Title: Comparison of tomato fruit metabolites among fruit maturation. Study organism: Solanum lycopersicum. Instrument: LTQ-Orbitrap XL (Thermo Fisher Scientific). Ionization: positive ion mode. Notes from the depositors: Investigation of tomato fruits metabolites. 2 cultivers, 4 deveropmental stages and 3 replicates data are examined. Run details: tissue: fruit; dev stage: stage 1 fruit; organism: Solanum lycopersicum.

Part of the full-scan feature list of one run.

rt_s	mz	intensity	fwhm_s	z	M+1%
4404	261.148	3.5e4	19	-	-
4406	149.023	6.7e4	33	-	-
4406	279.159	4.6e4	35	-	-
4414	534.937	5.1e4	17	3	88
4416	818.914	3.8e4	19	-	-
4418	327.140	4.3e4	12	-	-
4431	327.120	3.4e4	15	-	-
4439	327.131	3.3e4	9	-	-
4441	235.184	9.3e4	5	-	-
4441	235.176	4.7e4	31	-	-
4441	327.116	4.6e4	15	-	-
4441	578.178	3.1e4	20	-	-
4442	321.315	3.5e4	22	-	-
4449	540.947	5.0e4	17	-	-
4449	327.109	3.2e4	13	-	-
4451	235.186	6.2e4	64	-	-
4453	199.186	4.6e4	15	-	-
4457	811.418	9.8e4	19	-	-
4461	327.090	3.4e4	12	-	-
4463	199.182	5.3e4	21	-	-
4467	199.180	3.1e4	14	-	-
4470	147.031	6.7e4	1229	-	-
4470	327.103	3.2e4	16	-	-
4472	195.088	5.6e4	16	-	-
4472	199.184	5.4e4	47	-	-
4478	235.177	6.8e4	17	-	-
4478	327.098	4.8e4	21	-	-
4478	578.189	3.8e4	6	-	-
4478	578.306	2.9e4	14	-	-
4482	578.056	2.9e4	16	-	-
4490	235.187	5.5e4	51	-	-
4490	235.190	2.9e4	48	-	-
4502	327.108	4.3e4	29	-	-
4502	578.320	3.2e4	23	-	-
4507	578.354	3.4e4	21	-	-
4507	345.191	2.9e4	21	-	-
4519	199.180	4.3e4	29	-	-
4525	545.944	3.1e4	12	-	-
4527	195.088	5.5e4	145	-	-
4529	235.174	5.0e4	12	-	-
4531	327.084	4.1e4	14	-	-
4540	199.184	4.6e4	10	-	-
4540	327.078	3.7e4	19	-	-
4540	578.349	3.1e4	10	-	-
4548	540.612	6.2e4	90	1	13
4548	199.187	3.1e4	15	-	-
4552	534.937	5.3e4	63	-	-
4554	541.281	3.3e4	11	-	-
4561	199.183	4.4e4	17	-	-
4563	327.093	3.5e4	19	-	-
4572	199.180	5.0e4	10	-	-
4574	235.184	9.9e4	27	1	12
4580	327.106	4.4e4	17	-	-
4582	235.174	5.2e4	75	-	-
4582	327.098	4.7e4	25	-	-
4582	578.131	3.0e4	8	-	-
4584	235.176	6.1e4	25	-	-
4590	578.288	3.6e4	25	-	-
4592	702.214	8.4e4	16	1	42
4592	327.117	3.0e4	10	-	-
4594	540.612	6.1e4	67	-	-
4594	758.560	3.6e4	65	-	-
4604	578.351	3.1e4	26	-	-
4619	199.185	4.4e4	10	-	-
4619	235.188	4.3e4	20	-	-
4623	235.176	7.1e4	14	-	-
4625	327.097	3.9e4	24	-	-
4625	578.534	3.7e4	10	-	-
4629	540.947	6.6e4	18	-	-
4629	811.919	3.1e4	35	-	-
4633	199.177	3.9e4	10	-	-
4643	235.175	5.0e4	27	-	-
4651	199.178	4.7e4	8	-	-
4655	199.181	4.5e4	31	-	-
4663	111.020	4.4e4	82	-	-
4666	195.088	4.5e4	76	-	-
4666	235.176	4.4e4	8	-	-
4678	235.176	6.3e4	33	-	-
4678	327.107	4.3e4	14	-	-
4680	578.449	3.4e4	14	-	-
4688	327.113	3.6e4	14	-	-
4702	199.180	4.5e4	14	-	-
4704	327.115	3.2e4	12	-	-
4707	235.189	3.6e4	33	-	-
4713	235.176	5.0e4	31	-	-
4719	199.177	3.7e4	29	-	-
4723	327.103	3.5e4	25	-	-
4729	578.511	3.9e4	14	-	-
4733	540.947	5.0e4	37	-	-
4735	184.986	2.9e4	253	-	-
4743	195.088	3.8e4	61	-	-
4749	235.176	7.4e4	12	-	-
4752	818.914	3.6e4	35	-	-
4762	199.182	3.1e4	10	-	-
4768	540.612	6.5e4	16	-	-
4768	199.180	4.2e4	16	-	-
4768	327.101	2.9e4	29	-	-
4776	199.181	4.3e4	20	-	-
4782	235.173	4.4e4	14	-	-
4790	535.271	3.7e4	18	3	53
4792	235.176	7.0e4	27	-	-
4792	235.185	6.6e4	23	1	19
4796	327.072	3.6e4	8	-	-
4803	327.080	3.9e4	12	-	-
4815	199.180	4.2e4	14	-	-
4819	534.937	5.1e4	28	-	-
4819	818.914	3.8e4	26	-	-
4825	195.088	3.5e4	171	-	-
4841	327.091	4.3e4	10	-	-
4845	199.177	3.7e4	33	-	-
4849	235.185	6.8e4	90	-	-
4849	235.175	6.1e4	29	-	-
4849	235.173	6.0e4	12	-	-
4849	327.097	3.3e4	35	-	-
4850	776.232	8.4e4	14	1	60
4850	235.187	4.4e4	18	-	-
4850	199.179	3.2e4	8	-	-
4856	199.176	2.9e4	8	-	-
4868	235.175	6.1e4	31	-	-
4878	444.405	5.3e4	18	1	22
4878	185.117	3.1e4	20	-	-
4880	315.253	3.2e4	20	-	-
4890	199.174	3.7e4	8	-	-
4890	327.079	3.5e4	20	-	-
4894	235.176	7.0e4	31	-	-
4894	327.089	3.2e4	12	-	-
4913	235.176	4.9e4	14	-	-
4921	327.101	3.1e4	12	-	-
4923	235.172	3.1e4	10	-	-
4929	199.174	3.2e4	35	-	-
4959	199.174	3.9e4	10	-	-
4965	199.177	4.1e4	28	-	-
4970	534.937	3.1e4	12	-	-
4984	540.947	3.7e4	10	3	56
4992	235.187	5.4e4	26	-	-
4992	235.174	5.3e4	12	-	-
5002	199.175	4.0e4	8	-	-
5006	199.176	3.4e4	18	-	-
5014	235.184	9.5e4	36	-	-
5014	235.175	8.6e4	16	-	-
5014	376.046	2.9e4	39	-	-
5030	327.124	2.9e4	12	-	-
5039	199.178	4.2e4	26	-	-
5051	850.251	9.1e4	14	1	60
5055	235.189	3.2e4	12	-	-
5067	199.174	3.0e4	34	-	-
5069	327.121	3.0e4	10	-	-
5071	235.185	5.8e4	20	-	-
5077	235.174	5.3e4	20	-	-
5077	199.175	3.9e4	16	-	-
5081	327.123	3.1e4	10	-	-
5085	199.179	3.2e4	8	-	-
5085	327.141	3.0e4	16	-	-
5099	235.175	6.1e4	51	-	-
5103	536.165	7.7e4	12	1	24
5111	235.175	6.4e4	28	-	-
5120	235.185	7.7e4	35	-	-
5124	235.192	3.1e4	45	-	-
5132	199.173	3.3e4	20	-	-
5144	578.321	3.0e4	16	-	-
5148	235.185	7.3e4	53	-	-
5156	235.170	3.3e4	53	-	-
5158	235.175	6.1e4	39	-	-
5166	327.138	3.3e4	12	-	-
5172	199.175	3.5e4	14	-	-
5180	199.177	3.8e4	22	-	-
5183	199.180	3.9e4	14	-	-
5187	312.998	4.1e4	459	-	-
5195	235.176	7.6e4	41	-	-
5195	235.173	4.8e4	20	-	-
5197	199.179	4.6e4	16	-	-
5201	104.107	1.1e5	437	-	-
5201	635.413	3.3e4	23	1	31
5203	556.442	1.0e5	927	-	-
5207	199.181	3.7e4	8	-	-
5209	235.175	7.8e4	31	-	-
5215	924.270	7.8e4	12	1	83
5219	327.130	3.4e4	8	-	-
5248	102.091	2.0e5	93	-	-
5254	606.567	3.0e4	35	1	34
5256	199.182	4.5e4	22	-	-
5258	235.174	6.3e4	27	-	-
5264	235.184	1.1e5	29	-	-
5264	376.046	3.1e4	45	-	-
5266	378.044	3.7e4	43	-	-
5268	237.187	7.5e4	705	-	-
5270	760.578	7.0e4	896	-	-
5272	199.183	3.9e4	26	-	-
5276	717.555	5.7e4	914	-	-
5284	327.117	3.1e4	16	-	-
5289	235.191	3.2e4	51	-	-
5289	327.124	2.9e4	14	-	-
5293	199.186	3.6e4	8	-	-
5299	453.398	4.2e4	317	-	-
5301	199.185	3.8e4	34	-	-
5305	694.496	6.2e4	16	1	40
5305	562.540	3.0e4	40	1	59
5307	897.627	1.7e5	14	1	63
5307	1038.485	1.2e5	14	1	62
5307	764.538	9.5e4	16	1	68
5307	750.522	8.4e4	14	1	60
5307	708.511	7.8e4	14	1	50
5307	685.436	3.9e4	14	1	33
5307	167.013	3.5e4	199	-	-
5309	235.176	1.0e5	43	-	-
5321	673.529	6.5e4	914	-	-
5325	235.184	9.7e4	12	-	-
5329	235.187	5.0e4	10	-	-
5337	235.176	1.2e5	41	-	-
5337	199.180	3.4e4	8	-	-
5337	327.117	3.4e4	18	-	-
5345	235.185	1.0e5	53	1	7
5347	620.582	3.3e4	37	-	-
5347	199.179	3.0e4	20	-	-
5349	999.290	5.4e4	12	1	72
5349	998.289	5.2e4	12	-	-
5351	199.181	4.6e4	22	-	-
5351	557.445	3.7e4	269	-	-
5357	151.035	4.6e4	303	-	-
5357	327.109	3.6e4	20	-	-
5363	199.184	3.8e4	10	-	-
5365	518.514	3.0e4	33	-	-
5372	235.175	8.4e4	14	-	-
5372	236.178	6.2e4	491	-	-
5378	235.191	3.1e4	43	-	-
5390	576.556	3.8e4	34	-	-
5396	818.914	5.2e4	191	-	-
5398	608.268	4.7e4	353	-	-
5398	235.171	2.9e4	30	-	-
5400	199.186	3.8e4	38	-	-
5402	110.009	3.1e4	256	-	-
5406	537.535	5.5e4	28	-	-
5412	235.176	7.4e4	40	-	-
5412	235.187	6.3e4	73	-	-
5412	235.194	3.1e4	43	-	-
5416	512.415	9.5e4	957	-	-
5416	761.581	3.2e4	667	-	-
5424	684.203	2.0e5	16	1	43
5450	235.175	4.0e4	22	-	-
5450	378.045	3.1e4	22	-	-
5450	327.135	2.9e4	38	-	-
5452	380.337	3.4e4	434	-	-
5458	629.503	7.3e4	919	-	-
5458	333.300	4.5e4	472	-	-
5458	532.530	3.3e4	38	-	-
5458	199.190	3.2e4	12	-	-
5460	790.589	4.0e4	616	-	-
5462	364.342	3.8e4	492	-	-
5463	350.326	3.3e4	497	-	-
5467	376.045	3.2e4	10	-	-
5471	199.188	2.9e4	12	-	-
5493	394.353	7.3e4	821	-	-
5493	424.363	6.4e4	795	-	-
5497	199.185	3.1e4	8	-	-
5505	1072.308	4.2e4	16	1	76
5509	235.176	3.5e4	50	-	-
5515	527.435	7.9e4	977	-	-
5515	235.174	3.8e4	46	-	-
5515	199.191	2.9e4	10	-	-
5519	376.233	3.3e4	461	1	24
5535	199.192	2.9e4	30	-	-
5539	235.185	4.2e4	34	-	-
5545	497.424	5.6e4	797	-	-
5547	585.476	7.4e4	914	-	-
5547	235.176	7.3e4	10	-	-
5553	644.494	8.9e4	919	1	39
5553	703.540	6.4e4	914	-	-
5555	628.499	2.1e5	916	-	-
5555	615.487	9.4e4	874	-	-
5555	601.471	3.9e4	270	-	-
5557	363.310	3.9e4	578	-	-
5564	235.185	5.4e4	6	-	-
5570	1119.726	7.9e4	764	-	-
5578	347.316	3.8e4	491	1	24
5582	468.389	9.4e4	927	-	-
5582	571.461	8.0e4	908	-	-
5582	420.259	2.9e4	266	-	-
5584	392.228	3.3e4	218	-	-
5588	1101.696	1.0e5	977	-	-
5588	199.187	3.4e4	12	-	-
5588	327.111	2.9e4	22	-	-
5590	235.175	5.5e4	39	-	-
5592	235.185	5.3e4	27	1	22
5602	199.191	4.0e4	8	-	-
5604	327.119	3.3e4	18	-	-
5614	199.189	3.9e4	12	-	-
5623	199.194	4.2e4	22	-	-
5623	235.169	2.9e4	72	-	-
5625	408.368	8.1e4	914	-	-
5625	235.175	7.3e4	31	-	-
5629	235.186	7.3e4	16	1	21
5629	818.412	6.3e4	135	-	-
5629	378.044	4.2e4	63	-	-
5631	235.185	8.0e4	23	1	19
5631	199.192	3.2e4	29	-	-
5631	1120.729	3.0e4	447	-	-
5635	439.382	4.3e4	758	-	-
5639	199.195	3.6e4	20	-	-
5649	382.029	7.9e4	902	-	-
5649	236.178	6.6e4	293	-	-
5657	235.176	9.4e4	20	-	-
5657	376.046	3.5e4	53	-	-
5663	758.222	8.5e4	20	1	45
5663	313.992	3.3e4	450	-	-
5665	235.175	6.6e4	33	-	-
5672	146.980	6.3e4	76	-	-
5674	327.104	3.1e4	18	-	-
5698	235.176	7.4e4	8	-	-
5698	235.173	6.5e4	8	-	-
5698	199.192	3.8e4	16	-	-
5702	641.270	4.1e4	405	-	-
5704	702.536	1.9e5	947	-	-
5704	309.004	1.3e5	2188	-	-
5704	1118.723	1.2e5	762	-	-
5704	746.562	1.0e5	925	-	-
5704	199.193	3.9e4	24	-	-
5706	716.552	1.3e5	921	-	-
5706	381.035	1.2e5	1591	-	-
5706	235.191	4.5e4	24	-	-
5706	235.169	4.4e4	26	-	-
5706	421.352	3.8e4	429	-	-
5714	327.105	3.0e4	14	-	-
5718	540.447	2.0e5	1134	-	-
5718	672.526	1.8e5	927	-	-
5718	600.468	1.1e5	917	-	-
5718	378.044	3.8e4	88	-	-
5718	199.195	3.6e4	24	-	-
5723	235.184	8.5e4	24	-	-
5723	235.175	7.5e4	39	-	-
5725	688.521	7.3e4	914	-	-
5725	1102.699	6.1e4	1043	-	-
5729	811.919	3.6e4	155	-	-
5733	199.199	4.2e4	14	-	-
5735	235.189	5.5e4	14	-	-
5737	378.045	3.3e4	63	-	-
5749	199.195	4.1e4	16	-	-
5755	235.170	3.8e4	47	-	-
5755	689.524	3.1e4	787	-	-
5755	626.279	2.9e4	249	-	-
5757	513.419	2.9e4	368	-	-
5759	584.473	2.2e5	975	-	-
5767	235.185	1.0e5	25	1	24
5767	659.513	9.5e4	898	-	-
5767	235.174	9.2e4	14	-	-
5767	747.566	4.5e4	772	-	-
5769	235.175	7.6e4	57	-	-
5769	608.268	5.2e4	330	-	-
5769	732.547	4.7e4	286	-	-
5769	565.567	4.1e4	41	-	-
5769	199.198	3.8e4	20	-	-
5769	327.122	3.8e4	41	-	-
5782	199.200	3.8e4	14	-	-
5786	199.195	3.0e4	10	-	-
5800	1125.685	4.9e4	353	-	-
5802	235.168	3.0e4	29	-	-
5810	327.142	3.8e4	6	-	-
5814	541.450	6.8e4	884	-	-
5815	376.045	3.2e4	12	-	-
5819	613.275	3.9e4	290	-	-
5819	235.190	3.3e4	12	-	-
5831	235.172	6.2e4	27	-	-
5839	1123.678	2.0e5	433	-	-
5839	483.408	7.2e4	833	-	-
5845	235.175	7.5e4	41	-	-
5855	237.187	7.9e4	301	-	-
5857	235.191	3.7e4	14	-	-
5857	235.168	3.7e4	19	-	-
5859	199.205	3.4e4	12	-	-
5860	235.185	1.0e5	29	-	-
5860	235.176	7.0e4	25	-	-
5860	376.031	3.5e4	8	-	-
5860	378.044	3.2e4	23	-	-
5862	1124.681	1.3e5	353	-	-
5864	235.189	3.5e4	119	-	-
5874	852.560	1.8e5	8	1	39
5874	835.533	7.6e4	10	-	-
5874	575.503	4.5e4	10	-	-
5876	182.962	1.9e5	13	-	-
5876	138.091	1.8e5	9	1	9
5876	223.988	1.6e5	8	-	-
5876	125.986	1.1e5	6	-	-
5876	124.076	3.2e4	6	-	-
5878	145.954	2.0e5	6	-	-
5878	141.983	1.6e5	5	-	-
5878	181.988	1.5e5	5	-	-
5878	142.991	1.2e5	6	-	-
5878	188.979	1.0e5	5	-	-
5878	117.960	6.9e4	6	-	-
5878	100.957	6.5e4	5	-	-
5878	114.956	5.9e4	6	-	-
5878	151.035	5.5e4	218	-	-
5878	146.980	5.2e4	10	-	-
5878	577.967	3.4e4	23	-	-
5878	174.957	3.3e4	6	-	-
5878	195.087	3.3e4	10	-	-
5878	578.124	3.2e4	14	-	-
5879	124.964	2.0e5	6	-	-
5879	230.890	1.9e5	4	-	-
5879	115.964	1.6e5	6	-	-
5879	144.982	1.0e5	11	-	-
